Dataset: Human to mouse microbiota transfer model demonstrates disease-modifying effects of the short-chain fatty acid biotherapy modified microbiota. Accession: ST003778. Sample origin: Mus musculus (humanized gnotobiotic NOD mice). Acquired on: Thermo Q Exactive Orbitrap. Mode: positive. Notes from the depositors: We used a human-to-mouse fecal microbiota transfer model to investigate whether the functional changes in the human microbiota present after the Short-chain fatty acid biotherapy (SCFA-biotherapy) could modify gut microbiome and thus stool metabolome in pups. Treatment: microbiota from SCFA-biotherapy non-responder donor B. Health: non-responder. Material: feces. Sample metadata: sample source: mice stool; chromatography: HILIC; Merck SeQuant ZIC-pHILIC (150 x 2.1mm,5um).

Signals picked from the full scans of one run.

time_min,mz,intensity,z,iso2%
10.89,202.119,2.3e6,-,-
10.89,265.119,2.1e6,-,-
10.89,241.107,1.7e6,-,-
10.89,316.139,1.3e6,-,-
10.89,559.152,1.1e6,-,-
10.91,196.109,3.3e6,-,-
10.91,266.089,1.8e6,-,-
10.91,324.111,1.8e6,-,-
10.91,295.166,1.6e6,-,-
10.91,205.119,1.3e6,-,-
10.91,175.581,1.1e6,-,-
10.91,417.202,1.1e6,-,-
10.92,295.142,4.3e6,-,-
10.92,225.098,2.5e6,-,-
10.92,310.150,2.1e6,-,-
10.92,373.161,1.8e6,-,-
10.92,208.098,1.5e6,-,-
10.92,340.158,1.5e6,-,-
10.92,333.116,1.3e6,-,-
10.92,467.252,1.2e6,-,-
10.92,396.186,1.2e6,-,-
10.92,253.070,1.1e6,-,-
10.94,334.176,3.4e6,-,-
10.94,278.113,1.8e6,-,-
10.94,406.172,1.6e6,-,-
10.94,310.092,1.4e6,-,-
10.94,147.066,1.4e6,-,-
10.95,319.150,2.2e6,-,-
10.95,218.113,1.4e6,-,-
10.95,414.139,1.3e6,-,-
10.95,415.179,1.2e6,-,-
10.95,422.165,1.2e6,-,-
10.97,214.108,3.2e6,-,-
10.97,250.129,2.9e6,-,-
10.97,300.144,2.5e6,-,-
10.97,350.144,2.1e6,-,-
10.97,305.150,1.8e6,-,-
10.97,257.125,1.1e6,-,-
10.98,302.093,1.1e6,-,-
11.00,86.097,4.0e6,-,-
11.00,384.187,1.5e6,-,-
11.00,448.193,1.0e6,-,-
11.01,265.105,2.6e6,-,-
11.01,272.125,2.5e6,-,-
11.01,421.159,2.5e6,-,-
11.01,402.188,1.4e6,-,-
11.01,255.098,1.3e6,-,-
11.01,178.054,1.1e6,-,-
11.03,228.099,4.3e6,-,-
11.03,243.123,3.2e6,-,-
11.03,213.087,3.1e6,-,-
11.03,148.061,1.7e6,-,-
11.03,92.110,1.2e6,-,-
11.03,179.107,1.2e6,-,-
11.03,172.072,1.1e6,-,-
11.04,203.103,2.1e6,-,-
11.04,225.112,2.0e6,-,-
11.04,371.145,1.0e6,-,-
11.06,174.124,5.5e6,-,-
11.06,227.114,1.5e6,-,-
11.06,100.076,1.4e6,-,-
11.06,283.105,1.1e6,-,-
11.06,334.150,1.1e6,-,-
11.06,209.093,1.0e6,-,-
11.07,278.089,3.7e6,-,-
11.07,178.072,2.8e6,-,-
11.07,210.077,2.7e6,-,-
11.07,196.061,2.7e6,-,-
11.07,371.183,1.5e6,-,-
11.07,185.064,1.2e6,-,-
11.07,227.053,1.1e6,-,-
11.07,174.096,1.1e6,-,-
11.09,183.075,5.3e6,-,-
11.09,412.147,3.3e6,-,-
11.09,297.181,2.7e6,-,-
11.09,332.151,2.4e6,-,-
11.09,325.139,2.1e6,-,-
11.09,282.108,2.0e6,-,-
11.09,311.160,1.8e6,-,-
11.09,376.195,1.6e6,-,-
11.09,285.144,1.4e6,-,-
11.09,299.173,1.3e6,-,-
11.09,152.071,1.1e6,-,-
11.10,252.087,3.0e6,-,-
11.10,236.067,2.2e6,-,-
11.10,147.077,1.1e6,-,-
11.12,359.144,1.7e6,-,-
11.13,334.093,1.7e6,-,-
11.13,392.167,1.7e6,-,-
11.13,323.161,1.5e6,-,-
11.13,231.086,1.5e6,-,-
11.13,387.187,1.1e6,-,-
11.13,396.129,1.0e6,-,-
11.15,289.092,4.7e6,-,-
11.15,203.140,2.4e6,-,-
11.15,187.072,2.2e6,-,-
11.16,204.033,5.3e6,-,-
11.16,119.090,4.5e6,-,-
11.16,237.097,1.2e6,-,-
11.16,238.082,1.2e6,-,-
11.18,202.108,4.5e6,-,-
11.18,178.108,3.0e6,-,-
11.18,214.083,2.6e6,-,-
11.18,213.124,2.0e6,-,-
11.18,245.186,1.1e6,-,-
11.18,366.167,1.1e6,-,-
11.20,176.129,2.1e6,-,-
11.20,291.107,1.6e6,-,-
11.20,292.166,1.5e6,-,-
11.20,278.150,1.5e6,-,-
11.20,288.088,1.1e6,-,-
11.20,379.200,1.1e6,-,-
11.20,180.116,1.1e6,-,-
11.21,368.156,2.4e6,-,-
11.21,274.128,1.8e6,-,-
11.21,155.054,1.3e6,-,-
11.21,329.171,1.3e6,-,-
11.23,144.102,5.4e6,-,-
11.23,265.155,2.6e6,-,-
11.23,243.098,1.6e6,-,-
11.23,190.072,1.4e6,-,-
11.23,266.160,1.2e6,-,-
11.23,298.149,1.2e6,-,-
11.24,195.114,2.6e6,-,-
11.24,275.160,1.2e6,-,-
11.24,358.149,1.2e6,-,-
11.26,236.128,2.8e6,-,-
11.26,341.171,2.3e6,-,-
11.26,188.104,2.1e6,-,-
11.27,374.158,5.4e6,1,-
11.27,191.103,3.9e6,-,-
11.27,172.097,1.1e6,-,-
11.29,333.155,2.3e6,-,-
11.29,280.166,2.1e6,-,-
11.29,335.111,1.7e6,-,-
11.29,358.169,1.2e6,-,-
11.30,256.130,2.9e6,-,-
11.30,343.198,2.5e6,-,-
11.30,179.092,2.4e6,-,-
11.30,336.193,1.5e6,-,-
11.30,307.103,1.1e6,-,-
11.30,255.108,1.1e6,-,-
11.32,271.129,3.2e6,-,-
11.32,158.093,2.8e6,-,-
11.32,259.080,2.6e6,-,-
11.32,267.110,2.2e6,-,-
11.32,194.118,1.6e6,-,-
11.32,119.055,1.4e6,-,-
11.32,448.193,1.0e6,-,-
11.32,153.055,9.9e5,-,-
11.32,254.124,9.9e5,-,-
11.33,201.074,5.3e6,-,-
11.33,213.098,4.0e6,-,-
11.33,112.051,3.3e6,-,-
11.33,253.119,2.7e6,-,-
11.33,309.108,1.4e6,-,-
11.33,483.247,1.3e6,-,-
11.35,245.162,1.6e6,-,-
11.36,314.172,2.7e6,-,-
11.36,296.075,1.7e6,-,-
11.36,369.165,1.6e6,-,-
11.38,261.181,3.1e6,-,-
11.38,435.171,9.9e5,-,-
11.39,357.165,4.9e6,-,-
11.39,104.053,1.9e6,-,-
11.39,175.117,1.0e6,-,-
11.41,344.092,1.6e6,-,-
11.41,138.049,1.1e6,-,-
11.42,251.140,1.9e6,-,-
11.42,302.123,1.8e6,-,-
11.42,182.103,1.8e6,-,-
11.42,454.194,1.6e6,1,-
11.44,277.119,2.8e6,-,-
11.44,277.139,1.9e6,-,-
11.44,355.163,1.5e6,-,-
11.44,331.235,1.0e6,-,-
11.46,380.156,3.9e6,-,-
11.46,434.166,3.3e6,-,-
11.46,391.189,3.1e6,-,-
11.46,236.150,3.0e6,-,-
11.46,303.139,2.5e6,-,-
11.46,186.088,2.2e6,-,-
11.46,188.111,1.8e6,-,-
11.46,273.157,1.4e6,-,-
11.46,382.163,1.3e6,-,-
11.46,263.089,1.1e6,-,-
11.47,283.129,4.2e6,-,-
11.47,180.077,2.5e6,-,-
11.47,157.061,1.5e6,-,-
11.49,276.144,3.4e6,-,-
11.49,415.176,1.1e6,-,-
11.50,177.076,3.4e6,-,-
11.50,224.092,2.9e6,-,-
11.50,219.087,2.8e6,-,-
11.50,127.039,2.2e6,-,-
11.50,371.159,1.8e6,-,-
11.50,221.093,1.7e6,-,-
11.50,285.158,1.3e6,-,-
11.50,249.124,1.2e6,-,-
11.50,241.082,1.1e6,-,-
